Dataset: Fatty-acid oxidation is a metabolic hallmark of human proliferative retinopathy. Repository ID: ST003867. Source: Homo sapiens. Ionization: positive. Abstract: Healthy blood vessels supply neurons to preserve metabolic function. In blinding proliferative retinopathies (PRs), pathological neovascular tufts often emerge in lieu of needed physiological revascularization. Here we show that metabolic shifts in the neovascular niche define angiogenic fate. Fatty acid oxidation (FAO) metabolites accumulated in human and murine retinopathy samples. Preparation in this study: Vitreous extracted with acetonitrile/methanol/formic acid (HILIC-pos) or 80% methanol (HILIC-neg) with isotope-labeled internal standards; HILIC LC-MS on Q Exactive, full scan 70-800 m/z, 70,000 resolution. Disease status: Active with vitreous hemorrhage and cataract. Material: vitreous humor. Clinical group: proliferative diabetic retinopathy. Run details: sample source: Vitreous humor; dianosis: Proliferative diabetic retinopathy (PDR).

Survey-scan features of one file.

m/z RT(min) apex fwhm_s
276.074 4.67 1.4e6 4
205.016 4.67 9.5e5 7
226.038 4.67 7.6e5 3
258.064 4.67 6.3e5 6
208.027 4.67 4.8e5 3
214.038 4.67 4.0e5 2
171.076 4.67 3.5e5 9
302.071 4.67 3.4e5 10
386.146 4.67 3.2e5 4
169.049 4.67 3.0e5 21
203.931 4.67 2.7e5 9
408.062 4.67 2.6e5 7
120.995 4.67 2.5e5 8
318.118 4.67 2.4e5 3
229.881 4.67 2.4e5 3
190.014 4.67 2.3e5 2
214.084 4.67 2.2e5 11
246.043 4.67 2.1e5 8
175.006 4.67 1.8e5 8
227.884 4.67 1.6e5 6
156.065 4.67 1.6e5 2
148.080 4.67 1.5e5 7
330.085 4.67 1.4e5 3
202.071 4.67 1.3e5 2
244.911 4.67 1.1e5 4
266.115 4.68 1.0e6 7
219.113 4.68 8.3e5 8
187.060 4.68 2.3e5 19
262.979 4.68 2.2e5 2
311.968 4.68 2.0e5 3
89.507 4.68 2.0e5 3
123.044 4.68 1.8e5 14
123.080 4.68 1.5e5 73
264.630 4.68 1.4e5 8
110.522 4.68 1.2e5 4
137.046 4.68 1.1e5 4
200.972 4.69 1.6e5 11
338.207 4.69 1.3e5 3
356.941 4.69 1.2e5 3
116.071 4.70 6.2e5 6
275.110 4.70 2.9e5 3
182.962 4.70 2.2e5 13
217.089 4.70 1.9e5 71
140.034 4.70 1.3e5 5
233.063 4.71 5.5e5 4
303.074 4.71 1.7e5 8
122.024 4.71 1.1e5 5
304.129 4.72 1.9e6 6
101.060 4.72 1.5e5 51
215.087 4.72 1.3e5 26
209.154 4.72 1.3e5 13
77.039 4.74 1.7e5 6
159.065 4.74 1.6e5 7
161.096 4.74 1.5e5 35
215.089 4.75 2.5e5 29
243.134 4.76 4.9e5 13
393.079 4.76 1.3e5 9
167.070 4.76 1.3e5 16
282.279 4.78 1.2e5 6
180.065 4.79 1.5e6 7
214.155 4.79 7.7e5 15
363.126 4.79 1.5e5 7
126.022 4.79 2.7e5 4
255.097 4.79 2.6e5 8
114.055 4.79 1.6e5 9
140.068 4.79 1.2e5 12
182.081 4.79 1.2e5 8
204.087 4.80 4.4e5 10
165.983 4.80 2.6e5 12
290.009 4.80 1.7e5 10
170.027 4.81 2.4e5 25
119.068 4.81 2.4e5 91
145.049 4.82 1.4e6 10
97.028 4.82 8.8e5 10
162.076 4.82 4.5e5 11
410.051 4.82 3.2e5 10
221.063 4.82 1.4e5 9
760.578 4.82 1.3e5 5
317.020 4.82 1.1e5 13
85.028 4.83 1.8e6 10
127.039 4.83 1.0e6 10
365.105 4.83 4.4e5 14
275.993 4.83 4.2e5 14
391.102 4.83 3.7e5 13
390.139 4.83 3.2e5 10
383.116 4.83 2.9e5 9
233.956 4.83 2.9e5 6
229.988 4.83 2.9e5 13
313.101 4.83 2.6e5 8
154.123 4.83 2.3e5 23
281.030 4.83 1.6e5 10
186.076 4.83 1.3e5 11
203.047 4.83 1.2e5 7
109.028 4.85 4.1e5 9
354.072 4.85 3.4e5 4
223.081 4.85 2.8e5 17
214.084 4.85 2.8e5 16
199.100 4.85 2.1e5 10
81.033 4.85 1.3e5 12
283.104 4.86 7.2e5 7
